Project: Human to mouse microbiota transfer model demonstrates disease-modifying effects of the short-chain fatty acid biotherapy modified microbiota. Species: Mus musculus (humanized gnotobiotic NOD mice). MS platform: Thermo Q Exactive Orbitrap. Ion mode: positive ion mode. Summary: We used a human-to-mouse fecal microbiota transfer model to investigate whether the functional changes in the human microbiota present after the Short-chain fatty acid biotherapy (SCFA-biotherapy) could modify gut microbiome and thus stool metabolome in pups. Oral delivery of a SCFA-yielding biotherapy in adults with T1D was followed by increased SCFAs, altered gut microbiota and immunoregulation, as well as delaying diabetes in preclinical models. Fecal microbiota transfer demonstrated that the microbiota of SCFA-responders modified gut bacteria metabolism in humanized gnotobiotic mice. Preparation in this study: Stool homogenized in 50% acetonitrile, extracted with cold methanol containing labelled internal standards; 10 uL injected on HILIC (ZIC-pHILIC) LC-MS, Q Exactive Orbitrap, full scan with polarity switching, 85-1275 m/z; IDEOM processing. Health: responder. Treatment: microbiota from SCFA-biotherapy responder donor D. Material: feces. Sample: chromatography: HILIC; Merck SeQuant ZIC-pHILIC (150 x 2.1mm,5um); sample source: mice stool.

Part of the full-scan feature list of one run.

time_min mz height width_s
21.34 214.1555 1.1e6 15
21.34 357.1659 1.1e6 25
21.34 338.1713 1.0e6 22
21.35 416.1556 2.1e6 16
21.35 442.1996 1.2e6 12
21.37 294.1934 1.4e6 15
21.38 330.1743 1.2e6 8
21.40 191.1396 1.6e6 13
21.41 97.9915 4.7e6 12
21.41 236.1763 2.5e6 26
21.41 360.1786 2.1e6 13
21.41 437.1402 1.3e6 15
21.43 327.2032 3.8e6 18
21.43 195.1135 2.1e6 25
21.43 132.1022 1.8e6 21
21.43 259.1407 1.8e6 17
21.43 260.1973 1.6e6 27
21.43 229.1550 1.2e6 10
21.45 290.1550 1.1e6 17
21.45 228.1461 9.6e5 16
21.46 115.0868 1.5e6 11
21.49 381.1873 1.1e6 22
21.51 229.1663 2.7e6 17
21.51 318.1777 2.1e6 15
21.51 177.1236 2.1e6 13
21.51 146.1656 1.4e6 89
21.52 301.1395 4.5e6 22
21.52 141.1138 1.5e6 97
21.52 389.1923 1.2e6 18
21.54 197.1291 2.9e6 28
21.54 242.1617 2.3e6 15
21.54 315.1549 1.7e6 40
21.56 363.1523 1.0e6 13
21.57 162.0765 3.9e6 31
21.57 399.1884 3.7e6 15
21.57 165.1027 1.1e6 66
21.57 406.1333 1.0e6 13
21.57 390.1881 9.7e5 16
21.59 238.1356 3.6e6 13
21.59 276.1560 2.2e6 52
21.59 419.2149 1.1e6 12
21.59 273.1566 1.0e6 17
21.59 375.1755 9.7e5 34
21.60 164.1286 4.5e6 20
21.60 407.1294 3.7e6 14
21.60 329.1520 1.6e6 14
21.60 354.1819 1.4e6 52
21.60 393.1874 1.4e6 14
21.60 316.1873 1.1e6 15
21.62 343.1982 3.7e6 16
21.62 122.0813 2.0e6 25
21.63 252.1347 4.8e6 13
21.63 186.1243 2.5e6 16
21.63 360.1649 2.1e6 34
21.63 192.6164 1.1e6 11
21.65 274.1397 1.9e6 35
21.67 454.2039 4.3e6 20
21.67 423.1982 1.5e6 14
21.67 260.1498 1.0e6 36
21.68 167.1184 2.5e6 17
21.68 211.1447 1.3e6 18
21.68 254.1503 1.2e6 18
21.70 97.9915 4.5e6 34
21.70 123.0406 3.2e6 382
21.71 144.1023 2.4e6 15
21.73 139.0182 3.5e6 546
21.73 181.1341 3.2e6 22
21.73 117.1025 2.5e6 21
21.73 162.1321 2.3e6 14
21.73 174.1242 9.9e5 22
21.75 152.0921 2.4e6 27
21.76 162.9295 1.1e6 67
21.78 175.1447 1.2e6 22
21.89 260.1721 4.9e6 15
21.89 234.1342 2.7e6 33
21.89 216.1347 2.5e6 19
21.89 135.0920 1.2e6 44
21.92 453.1349 1.0e6 20
21.94 289.1393 4.4e6 19
21.97 345.1469 1.3e6 18
22.00 189.1352 3.5e6 18
22.00 219.1345 2.9e6 23
22.00 422.1283 1.1e6 17
22.02 423.1245 4.0e6 18
22.06 439.1931 1.8e6 13
22.08 379.1713 1.3e6 20
22.08 337.1720 1.1e6 17
22.08 215.1507 9.7e5 30
22.14 275.1719 2.5e6 16
22.16 191.1032 2.6e6 15
22.18 129.1025 2.8e6 19
22.18 147.1254 1.1e6 13
22.19 320.1675 1.0e6 13
22.21 169.0953 4.3e6 16
22.22 358.2010 2.6e6 17
22.22 155.1274 2.6e6 14
22.22 191.0773 1.2e6 17
22.22 200.1401 1.0e6 17
22.22 148.1103 9.7e5 13
22.24 226.0869 1.3e6 15
22.33 97.9915 4.2e6 24
22.35 241.1189 1.1e6 27
22.41 335.1584 9.9e5 19
22.61 378.1764 3.2e6 46
22.72 97.9915 4.2e6 22
22.72 117.1025 1.0e6 21
22.83 165.1028 1.3e6 44
23.03 292.1510 1.5e6 65
23.09 250.1293 1.6e6 40
23.22 256.1773 2.3e6 78
23.35 146.1292 1.8e6 46
23.35 175.1447 1.4e6 8
23.38 175.1318 1.3e6 19
23.43 175.1069 1.7e6 22
23.46 386.2072 2.2e6 17
23.46 116.0708 1.0e6 36
23.48 176.1162 2.6e6 24
23.48 219.1092 1.9e6 20
23.48 158.0927 1.0e6 24
23.49 97.9915 5.0e6 53
23.49 130.0978 1.0e6 22
23.51 175.1037 1.7e6 24
23.56 255.0980 3.0e6 62
23.57 175.0886 1.1e6 12
23.80 98.0602 1.7e6 11
23.81 215.0935 9.9e5 87
23.83 123.0555 1.3e6 73
23.88 97.9915 4.6e6 39
23.99 98.0602 2.3e6 24
23.99 218.1141 1.8e6 78
24.08 167.0820 9.6e5 36
24.15 258.1565 2.5e6 51
24.70 228.1460 3.6e6 65
24.73 97.9915 4.4e6 46
25.31 161.0921 2.4e6 34
25.63 244.1410 3.8e6 68
25.70 137.0713 2.5e6 54
26.08 97.9915 4.7e6 59
26.68 97.9915 4.9e6 56
26.79 214.1304 2.4e6 40
27.06 234.0777 4.0e6 109
27.10 317.1728 3.2e6 8
27.11 165.0551 2.8e6 10
27.11 183.0658 2.3e6 10
27.11 161.0969 2.2e6 12
27.11 221.1178 1.6e6 9
27.11 294.2068 1.4e6 11
27.11 277.1804 1.4e6 10
27.11 312.2175 1.4e6 10
27.11 203.1075 1.1e6 10
27.13 296.2226 1.4e6 9
27.13 104.0708 1.3e6 17
27.14 102.0915 1.9e6 13
27.14 196.9551 1.7e6 8
27.14 309.1664 1.6e6 11
27.16 274.9323 1.2e6 8
27.17 171.1133 2.9e6 63
27.25 214.0913 4.1e6 204
27.25 349.2653 1.3e6 22
27.33 194.1183 2.2e6 39
27.37 194.0852 1.1e6 21
27.37 275.1759 1.1e6 25
27.39 144.1386 3.5e6 21
27.42 149.0237 4.9e6 26
27.42 279.1594 3.8e6 19
27.42 223.0971 3.5e6 21
27.42 278.2133 3.3e6 18
27.42 304.2487 1.3e6 19
27.42 197.1291 1.1e6 17
27.42 212.1650 9.8e5 22
27.44 228.1963 5.2e6 22
27.44 158.1544 5.0e6 22
27.44 497.3384 4.4e6 22
27.44 177.0552 3.6e6 21
27.44 360.1815 3.1e6 18
27.44 383.2178 2.8e6 31
27.44 172.1701 2.3e6 18
27.44 343.1543 2.3e6 23
27.44 234.1857 1.5e6 23
27.44 393.3123 1.4e6 11
27.44 340.2044 1.3e6 16
27.44 462.3515 1.2e6 19
27.44 199.1700 1.2e6 20
27.44 234.1341 1.1e6 26
27.44 295.2383 1.1e6 19
27.44 243.2071 1.0e6 22
27.44 329.0062 1.0e6 12
27.44 338.3419 9.8e5 20
27.45 351.2507 3.8e6 28
27.45 217.1078 2.0e6 38
27.45 238.1445 1.6e6 26
27.45 209.1654 1.6e6 23
27.45 340.2943 1.6e6 23
27.45 256.1548 1.1e6 22
27.45 155.1183 1.0e6 31
27.47 400.2447 4.3e6 30
27.47 220.1337 2.2e6 20
27.47 340.3032 2.1e6 29
27.47 192.1389 1.7e6 22
27.47 253.1918 1.6e6 18
27.47 207.1597 1.5e6 23
27.47 453.2918 1.4e6 28
27.47 365.2073 1.0e6 22
27.48 340.2263 2.2e6 28
27.48 498.3430 1.5e6 23
27.48 343.2954 1.3e6 9
27.48 272.2591 1.2e6 18
27.48 100.0758 1.1e6 28
27.48 254.1753 1.1e6 20
27.50 222.1494 3.5e6 19
27.50 701.4945 3.2e6 21
27.50 227.6776 2.9e6 28
27.50 114.0915 1.8e6 31
27.50 238.1808 1.6e6 21
27.50 682.5208 1.3e6 18
27.50 85.0640 1.2e6 64
27.50 405.1998 1.2e6 26
27.54 475.3257 2.5e6 26
27.54 228.2325 1.8e6 19
27.54 316.1891 1.2e6 19
27.54 171.1497 9.7e5 20
27.56 172.1336 2.4e6 48
27.56 229.1819 1.3e6 16
27.57 340.2167 2.5e6 33
27.57 702.4968 1.3e6 21
27.57 149.1177 1.0e6 25
27.65 225.1966 2.8e6 20
27.65 340.1894 1.7e6 4
27.65 180.1025 1.4e6 26
27.67 123.0555 1.3e6 47
27.70 112.0871 1.3e6 27
27.70 236.0743 1.2e6 13
27.85 198.0049 1.3e6 16
28.05 340.1806 1.1e6 7
28.17 340.1912 2.1e6 6
28.17 340.3160 1.5e6 20
28.28 331.7557 1.4e6 29
28.31 340.1919 1.6e6 9
28.34 351.7520 2.1e6 38
28.34 340.2265 1.9e6 32
28.34 340.3281 1.3e6 13
28.36 277.2301 2.0e6 81
28.38 331.2546 2.9e6 84
28.41 112.0872 1.8e6 86
28.41 702.4963 1.3e6 30
28.42 340.2039 1.1e6 48
28.47 340.3159 1.0e6 17
28.79 103.0868 1.1e6 4
28.79 119.0818 1.1e6 6
29.26 151.0329 1.5e6 23
